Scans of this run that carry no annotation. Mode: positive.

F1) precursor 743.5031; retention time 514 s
87.049/34,99.085/32,115.079/30,117.095/100,157.108/41
157.125/39,175.136/70,186.128/41,233.179/49,313.201/32
389.252/48,419.227/35,447.295/45,505.340/32,535.309/34
593.351/34,651.394/34,709.436/29

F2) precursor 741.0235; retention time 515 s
99.085/25,103.043/26,108.091/32,115.079/27,117.095/100
157.108/36,157.122/28,175.136/86,186.127/29,233.177/44
389.254/42,419.227/25,447.295/53,505.334/33,535.308/25
651.392/29,709.433/24,737.497/34

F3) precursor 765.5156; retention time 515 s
99.085/34,103.044/44,117.095/93,157.109/37,157.126/30
175.137/100,186.128/71,233.175/45,313.202/32,331.214/35
389.252/57,447.292/50,505.339/31,521.298/39,579.335/40
637.381/44,695.418/69,753.462/53

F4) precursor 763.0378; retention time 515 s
99.085/22,103.043/34,108.091/22,115.079/22,117.095/100
157.127/45,175.137/75,233.179/35,291.220/19,389.251/35
447.296/23,521.297/24,579.340/23,637.379/27,695.418/28
753.457/32,759.514/51,760.025/23

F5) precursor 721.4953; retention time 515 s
99.085/24,103.044/29,115.079/32,117.095/100,157.107/30
157.128/30,175.137/86,186.126/51,233.178/44,331.212/25
375.200/28,389.253/39,433.243/45,447.290/27,491.286/38
549.331/29,607.364/36,665.410/41

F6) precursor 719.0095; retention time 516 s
87.047/19,99.085/35,103.044/31,115.080/25,117.095/100
157.126/51,175.137/78,186.127/30,233.177/35,375.200/19
389.251/26,433.240/30,447.295/34,491.280/31,505.337/25
549.326/22,607.371/27,665.413/35

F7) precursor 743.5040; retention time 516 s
99.085/31,103.044/27,115.080/26,117.096/100,157.107/47
157.124/30,175.136/85,186.127/54,233.176/54,389.253/60
419.227/32,447.294/46,477.269/28,505.335/53,593.352/32
621.416/33,651.393/39,709.434/25

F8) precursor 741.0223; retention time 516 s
87.049/23,103.044/22,117.095/100,147.070/27,157.107/44
157.124/31,175.136/78,186.126/25,233.176/45,331.210/27
389.254/40,409.271/27,447.292/44,505.332/36,563.375/32
651.393/25,709.435/31,737.504/47

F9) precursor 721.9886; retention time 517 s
99.085/39,103.044/32,117.095/100,157.107/34,157.126/36
175.136/71,186.128/37,233.178/51,313.201/34,331.211/37
375.201/43,389.253/57,433.242/36,447.293/54,491.283/56
549.324/36,607.364/35,665.410/39

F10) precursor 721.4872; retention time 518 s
99.085/37,103.043/35,117.095/100,157.108/37,157.125/37
175.137/66,186.127/36,233.175/33,313.201/26,331.208/25
389.253/43,433.243/33,447.291/36,491.284/32,505.337/20
549.326/44,607.367/24,665.409/44

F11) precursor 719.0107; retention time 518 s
87.049/36,103.043/40,115.079/22,117.095/100,157.109/31
157.125/44,175.137/94,186.130/25,233.179/47,331.210/22
389.255/41,433.242/29,447.295/36,491.288/29,505.334/38
549.323/37,607.371/31,665.408/34

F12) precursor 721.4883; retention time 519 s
81.036/17,99.085/20,103.045/20,115.080/27,117.096/100
157.107/18,157.125/21,175.136/53,186.129/20,233.178/25
375.201/30,389.255/36,433.245/35,447.292/37,491.285/21
505.339/22,549.324/36,665.410/29

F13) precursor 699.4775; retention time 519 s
87.049/26,99.086/40,117.060/31,117.095/100,133.091/40
157.125/27,175.137/55,233.178/43,371.240/27,389.217/41
389.254/33,447.257/50,447.296/30,505.300/43,563.338/28
621.385/30,679.423/29,697.417/27

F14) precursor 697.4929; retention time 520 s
99.085/29,117.059/20,117.095/100,133.090/27,157.111/25
157.124/29,175.135/66,233.179/37,291.217/21,389.216/34
389.246/29,447.258/42,505.300/29,563.342/31,621.393/30
670.459/28,670.967/33,679.429/29

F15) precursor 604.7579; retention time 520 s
117.096/38,133.090/24,135.120/24,149.135/18,175.137/24
189.168/23,257.230/21,331.208/17,367.338/19,369.353/100
370.359/29,385.349/37,386.355/17,389.251/20,403.362/16
437.237/19,447.294/18,505.338/19

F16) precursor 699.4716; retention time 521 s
117.058/3,117.096/8,175.136/7,186.128/2,233.178/3
313.203/3,389.217/3,389.252/5,447.259/4,447.295/4
505.304/3,505.328/3,563.341/3,621.386/3,670.457/3
670.958/2,679.426/3,699.461/100

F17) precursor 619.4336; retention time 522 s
87.048/18,89.064/21,115.079/28,117.097/100,133.089/23
144.083/25,157.126/23,175.137/55,331.211/39,389.251/44
447.291/47,455.276/20,481.263/32,505.335/51,513.326/22
540.008/36,563.376/25,597.342/38

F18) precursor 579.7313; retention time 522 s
115.078/9,117.095/23,133.089/9,157.127/9,175.137/19
255.161/10,313.203/12,389.251/18,393.213/11,447.290/25
451.254/9,505.341/11,563.383/10,567.336/12,576.712/100
577.043/99,577.380/51,577.718/34

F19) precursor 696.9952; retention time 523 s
99.085/38,117.095/100,157.108/49,157.123/35,175.137/63
186.126/31,233.178/40,389.218/48,389.250/46,447.260/40
447.290/54,505.300/41,563.342/33,621.386/40,670.456/31
670.961/36,679.424/31,693.473/43

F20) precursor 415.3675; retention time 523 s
123.086/3,151.079/100,152.082/12,165.094/3,177.093/4
191.110/21,192.116/2,205.126/4

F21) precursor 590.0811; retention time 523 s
89.063/40,99.087/30,117.094/100,133.089/49,175.137/63
177.116/40,233.176/50,313.198/41,331.206/38,382.227/24
389.254/73,393.213/51,447.293/80,451.256/35,505.340/60
509.296/36,563.377/44,567.339/26

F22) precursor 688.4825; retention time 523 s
99.086/34,117.060/27,117.096/100,157.126/53,175.135/89
233.178/32,389.215/36,389.254/26,447.267/32,447.288/34
505.296/34,563.339/31,629.423/27,629.756/24,679.420/24
684.783/66,685.117/47,685.448/32

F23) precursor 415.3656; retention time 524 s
95.090/2,123.084/5,151.079/100,152.082/11,163.115/2
176.087/2,177.096/7,178.096/2,191.110/19,192.112/5
205.125/4

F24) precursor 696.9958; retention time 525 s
115.081/19,117.096/67,157.125/20,175.137/53,186.128/23
233.179/26,389.217/19,389.255/21,447.293/31,505.300/19
505.337/18,621.382/26,639.759/21,640.089/17,679.422/23
693.474/100,693.976/39,694.472/25

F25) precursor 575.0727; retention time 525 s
115.079/29,117.095/99,175.138/59,177.115/31,313.199/36
331.208/34,349.185/41,371.246/24,387.238/26,389.248/100
407.227/56,447.295/75,476.298/23,505.334/47,523.305/32
534.339/26,563.364/43,564.374/37

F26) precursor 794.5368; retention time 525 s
99.086/39,103.043/33,117.095/100,157.108/38,157.125/35
175.137/90,186.128/47,215.149/34,233.179/58,389.255/39
405.211/39,447.296/58,463.250/39,505.332/42,563.376/33
637.376/43,695.425/46,753.458/40

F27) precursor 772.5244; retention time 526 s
99.086/35,117.095/100,157.108/34,157.126/39,175.137/72
186.127/53,233.177/40,331.214/36,389.254/69,419.227/40
447.296/61,477.270/46,505.337/54,563.380/34,593.354/32
651.394/39,709.437/46,767.475/50

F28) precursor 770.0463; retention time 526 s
99.086/23,103.043/25,108.091/35,115.079/28,117.095/100
157.106/23,157.126/43,175.137/83,186.128/43,233.179/47
389.254/33,419.226/26,447.290/34,535.311/28,593.350/29
651.396/31,709.436/35,767.480/34

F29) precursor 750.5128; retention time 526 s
103.044/44,117.096/70,157.108/66,157.125/40,175.136/71
186.127/48,233.177/43,389.252/57,433.242/41,447.296/45
491.284/46,549.324/43,665.410/36,723.453/39,747.491/100
747.820/93,748.155/59,748.490/40

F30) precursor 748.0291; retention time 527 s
99.085/20,108.091/20,115.079/24,117.096/55,157.108/18
157.125/19,175.136/46,186.128/24,233.178/19,389.252/20
433.243/16,447.296/19,607.371/18,665.409/16,744.850/84
745.183/100,745.515/64,745.848/37

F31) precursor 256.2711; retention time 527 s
70.070/37,83.090/59,84.085/100,97.105/23,154.162/22
238.257/74

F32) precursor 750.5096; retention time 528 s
99.085/35,117.095/82,157.107/30,175.136/48,186.128/38
233.178/38,389.251/51,433.243/29,447.295/43,491.283/35
505.336/29,607.366/36,665.412/28,723.453/34,747.488/100
747.817/84,748.157/64,748.488/34

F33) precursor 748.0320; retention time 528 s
103.044/16,115.080/19,117.095/51,157.126/18,175.138/44
186.128/24,233.178/29,389.252/17,433.244/17,491.286/17
505.336/16,665.409/22,723.453/24,744.849/89,745.184/100
745.516/84,745.850/34,746.188/17

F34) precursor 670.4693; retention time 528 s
99.085/25,117.095/98,157.107/34,157.127/32,175.137/72
177.118/24,186.128/53,233.177/30,313.202/34,331.214/43
389.253/91,390.255/19,447.295/100,448.299/26,505.338/65
563.378/71,610.072/28,621.421/53

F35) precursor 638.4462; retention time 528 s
99.083/32,115.080/39,117.095/100,133.089/71,157.126/28
175.136/66,177.114/29,233.177/25,313.201/26,389.254/47
447.297/63,505.335/54,513.317/30,539.304/27,563.374/27
597.345/24,621.418/32,635.418/30

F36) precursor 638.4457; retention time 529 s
87.049/25,89.063/26,99.085/36,117.096/100,133.090/44
175.138/59,177.115/28,233.179/30,313.202/40,371.240/30
389.254/51,447.290/42,484.294/26,505.336/37,539.309/24
563.381/33,571.359/22,635.418/24

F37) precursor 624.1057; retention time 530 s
89.064/16,99.085/9,117.095/35,133.090/24,144.082/13
175.137/25,177.115/12,233.179/15,313.202/14,389.253/21
447.291/23,505.334/19,540.008/13,563.376/14,611.357/9
620.735/10,621.416/19,622.028/100

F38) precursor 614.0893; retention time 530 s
87.049/10,117.096/25,133.090/13,175.138/17,177.114/9
331.211/12,389.252/16,407.191/11,447.292/21,476.276/8
505.336/13,563.372/10,610.732/80,611.066/100,611.402/55
611.738/32,612.068/8,612.407/10

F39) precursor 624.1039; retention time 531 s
89.063/12,115.079/14,117.095/40,133.090/17,175.137/34
233.177/14,313.200/12,331.209/13,389.249/30,437.237/16
447.290/32,491.302/11,495.277/12,505.338/22,540.010/12
553.322/16,621.415/19,622.030/100

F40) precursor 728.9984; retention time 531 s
108.090/29,117.059/32,117.095/100,157.107/46,157.124/31
175.136/88,186.127/33,233.175/34,313.200/32,389.221/29
389.252/53,447.260/48,447.292/61,505.303/45,563.341/48
621.384/36,679.426/30,699.482/29

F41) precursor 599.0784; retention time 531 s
87.048/10,117.095/29,157.128/10,175.135/15,313.199/10
331.213/12,363.166/11,389.253/22,447.293/24,483.288/9
505.335/22,563.382/9,595.324/10,595.705/11,596.059/100
596.391/89,596.727/52,597.062/25

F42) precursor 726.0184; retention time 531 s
87.049/25,99.085/33,108.091/32,115.080/34,117.059/42
117.095/100,157.108/22,157.126/48,175.136/82,186.127/26
233.178/39,389.255/34,447.260/26,447.294/33,505.301/31
505.332/29,621.387/30,679.425/32

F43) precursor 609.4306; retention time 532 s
99.085/24,115.079/30,117.095/100,133.090/32,157.126/35
175.136/68,233.180/22,313.199/27,371.243/34,389.253/63
393.210/34,440.266/22,447.297/61,469.287/22,505.334/45
563.381/41,567.334/27,606.064/23

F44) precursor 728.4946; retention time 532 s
99.086/33,115.080/31,117.059/37,117.095/100,157.108/35
157.127/32,175.136/68,233.180/44,313.200/33,389.219/39
389.252/59,447.257/43,447.293/53,505.302/38,505.330/42
563.345/49,621.386/39,679.428/37

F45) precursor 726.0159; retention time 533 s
99.086/35,115.080/24,117.058/31,117.095/84,157.125/35
175.137/100,186.126/24,233.179/47,331.211/22,389.219/36
389.253/43,447.256/34,447.299/41,505.300/29,505.334/31
563.343/27,679.424/30,679.456/24

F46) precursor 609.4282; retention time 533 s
89.064/45,99.086/34,115.080/32,117.095/85,133.089/36
175.136/69,331.208/35,371.239/39,389.254/83,393.210/74
411.248/36,429.281/35,447.291/100,451.255/36,505.333/86
509.298/40,563.377/52,567.336/34

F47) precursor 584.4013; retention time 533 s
103.043/12,117.095/32,133.090/11,157.122/10,175.139/20
313.201/23,319.134/9,331.214/14,377.175/9,389.250/20
447.298/32,505.333/12,551.309/10,581.379/90,581.723/100
582.052/59,582.374/55,582.875/22

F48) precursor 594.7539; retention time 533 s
87.048/21,89.063/23,103.043/19,115.079/28,117.095/100
133.089/39,157.126/31,175.137/38,177.115/46,233.180/20
313.198/30,349.185/30,389.253/75,390.256/21,447.295/42
505.326/42,563.375/35,581.353/22

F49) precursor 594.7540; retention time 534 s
87.049/27,99.084/26,117.095/100,133.090/38,157.126/31
175.138/65,313.203/31,331.209/45,349.187/52,371.244/32
389.251/69,447.294/98,476.297/37,487.329/27,505.338/75
523.309/36,563.374/67,581.350/48

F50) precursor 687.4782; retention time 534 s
89.065/43,99.085/35,115.079/48,117.095/93,133.090/100
144.082/37,157.126/34,175.137/65,177.116/57,233.177/46
389.251/29,447.291/34,477.299/31,629.429/34,629.752/30
639.387/31,684.110/30,684.442/35

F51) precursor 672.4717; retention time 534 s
89.066/4,99.086/5,115.079/5,117.096/13,133.089/9
157.127/4,175.137/13,177.116/6,233.178/5,505.324/5
639.395/4,667.424/4,669.092/5,669.443/25,669.951/12
670.106/4,670.458/100,670.961/79

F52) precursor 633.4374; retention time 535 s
89.065/32,99.086/36,103.043/42,115.080/45,117.095/100
133.091/41,157.126/25,175.134/36,177.114/27,389.253/27
419.259/22,491.285/24,505.336/40,565.344/24,610.740/36
611.060/32,630.407/63,630.726/22

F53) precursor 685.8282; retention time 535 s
87.049/29,89.064/39,99.084/33,115.081/39,117.096/78
133.090/100,157.126/33,175.135/62,177.115/57,233.179/49
389.244/41,447.295/40,505.337/32,629.751/32,667.421/27
679.453/28,683.437/34,684.108/26

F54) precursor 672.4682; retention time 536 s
87.049/7,89.065/9,99.085/10,115.080/7,117.096/24
133.089/17,175.136/13,177.116/10,389.253/7,447.286/7
505.337/7,563.369/7,614.751/8,669.445/37,669.766/8
669.956/21,670.458/100,670.961/73

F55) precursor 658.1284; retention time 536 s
87.050/25,89.064/52,99.084/31,115.080/42,117.096/100
133.091/68,157.128/32,175.136/66,177.116/46,233.178/37
313.201/27,389.250/35,447.294/54,477.307/24,505.340/29
563.375/25,625.377/28,655.091/28

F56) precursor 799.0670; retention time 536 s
99.085/26,103.044/36,115.080/27,117.095/100,157.127/46
175.136/70,186.126/31,233.176/52,389.252/41,447.295/32
477.270/29,505.337/28,535.306/24,651.393/27,709.436/39
767.476/26,796.181/27,796.522/27

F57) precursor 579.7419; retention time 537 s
89.066/20,115.078/23,117.095/100,133.089/20,157.125/29
175.135/57,177.119/26,186.128/21,233.176/25,313.200/32
331.212/28,363.200/28,389.250/65,447.290/65,454.290/25
505.339/69,537.325/27,563.375/27

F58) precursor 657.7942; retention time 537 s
87.048/45,89.065/38,99.085/32,115.079/36,117.095/100
133.089/58,144.080/38,175.137/40,177.115/37,233.178/33
389.249/39,447.295/45,505.329/25,579.367/28,653.408/29
654.412/25,655.096/26,655.430/29

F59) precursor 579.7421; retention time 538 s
99.085/23,115.081/29,117.095/100,133.090/26,157.129/28
175.135/48,233.179/39,299.139/37,305.157/36,313.202/31
331.212/29,389.250/65,447.290/47,479.283/31,505.335/61
537.327/27,541.345/30,563.380/35

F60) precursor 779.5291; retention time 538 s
99.085/41,103.043/56,115.079/34,117.095/100,157.107/41
157.125/38,175.136/85,186.127/37,233.177/34,389.252/60
433.242/51,447.294/58,491.284/42,505.335/52,549.326/48
607.368/44,665.412/52,723.451/45

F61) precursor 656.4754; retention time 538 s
87.048/25,99.085/30,115.080/42,117.095/100,133.090/60
144.083/33,175.136/78,177.114/46,233.178/25,389.251/40
447.295/50,481.261/24,505.335/23,563.377/23,579.373/24
621.418/25,654.417/41,654.760/30

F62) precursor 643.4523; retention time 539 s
87.049/25,89.065/47,99.084/34,103.044/28,115.079/40
117.095/100,133.089/79,157.126/46,175.136/80,177.115/31
233.176/31,313.201/33,389.252/46,447.290/44,493.296/23
505.333/52,563.381/26,640.422/29

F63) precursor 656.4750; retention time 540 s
87.049/49,89.065/28,115.080/34,117.095/100,133.090/58
175.136/84,177.115/45,313.200/28,389.252/52,447.292/73
481.260/34,505.329/40,539.303/36,563.375/47,621.422/30
654.083/31,654.422/36,654.755/38

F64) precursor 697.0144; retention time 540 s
87.049/16,99.086/23,115.081/19,117.095/100,157.108/29
157.126/26,175.137/69,186.127/26,233.177/27,331.211/25
389.253/54,447.294/60,505.336/61,506.338/19,563.378/30
621.420/30,622.420/18,679.459/27

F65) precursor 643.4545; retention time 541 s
87.050/20,89.064/22,99.085/27,115.079/34,117.095/100
133.089/35,175.136/53,177.115/29,233.178/27,331.210/27
389.251/43,437.238/21,447.294/50,505.336/39,549.356/21
563.375/35,564.379/21,611.359/30

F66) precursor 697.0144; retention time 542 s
115.079/30,117.095/100,157.107/26,157.126/37,175.137/85
186.127/29,233.179/36,313.201/31,331.210/32,389.254/69
447.295/75,505.335/67,563.378/48,621.420/47,679.462/28
693.455/38,693.795/50,694.122/33

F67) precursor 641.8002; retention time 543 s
89.065/43,99.085/47,115.080/54,117.095/100,133.090/50
175.136/62,233.177/41,313.200/42,389.254/86,437.236/56
447.293/94,495.278/42,505.334/80,520.323/40,563.374/62
638.719/40,639.417/98,639.749/70

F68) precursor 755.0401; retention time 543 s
99.084/29,115.081/29,117.058/30,117.095/100,157.125/33
175.136/83,186.128/35,233.176/37,389.252/30,447.291/37
505.334/29,563.341/30,621.395/26,679.424/31,737.468/32
752.153/61,752.492/76,752.827/42

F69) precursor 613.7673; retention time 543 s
87.049/40,115.079/33,117.095/95,133.090/53,157.126/32
175.136/63,177.117/35,233.177/44,349.183/34,355.071/39
377.218/31,389.251/60,447.294/82,505.331/51,563.369/35
581.352/35,611.392/100,611.896/47

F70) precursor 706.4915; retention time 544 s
87.049/54,89.064/37,99.084/64,115.079/39,117.096/100
133.090/93,144.082/33,157.126/40,166.095/24,175.136/69
177.116/48,233.178/42,377.216/23,447.293/22,463.289/24
505.331/30,653.409/25,703.460/23

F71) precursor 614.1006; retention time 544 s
99.085/33,115.080/48,117.095/100,133.090/56,157.127/53
175.136/58,223.066/33,233.176/30,285.013/50,349.188/36
355.073/66,389.251/83,407.224/34,447.288/76,465.271/33
505.337/57,563.377/62,611.390/65

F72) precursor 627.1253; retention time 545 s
117.095/11,175.136/8,223.067/56,225.046/24,281.053/13
285.012/38,297.084/9,299.065/50,300.065/12,355.071/100
356.074/28,357.070/16,359.030/21,371.104/29,389.253/10
429.088/9,447.295/10,624.733/10

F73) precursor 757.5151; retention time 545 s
99.084/37,115.079/30,117.059/30,117.095/100,157.106/30
157.126/63,175.137/97,186.129/38,233.179/42,291.220/26
331.210/37,447.257/33,447.293/66,505.337/47,563.347/43
621.380/35,679.429/40,737.475/33

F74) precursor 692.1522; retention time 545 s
87.049/19,89.064/34,99.085/40,115.080/36,117.095/100
133.091/51,157.127/31,175.137/58,177.116/32,233.180/35
389.251/31,447.292/23,505.326/21,623.399/18,653.410/27
681.436/21,688.783/19,689.117/22

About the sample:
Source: Mus musculus
Instrument: impact
Treatment: uninfected control
Infection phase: post
Material: feces
Health: healthy
Extract: 50% methanol
Method: LC-MS C18 positive ESI, maXis Impact
Time: day 49 post-infection
Latitude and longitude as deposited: 32.84 N, 117.26 W
Repository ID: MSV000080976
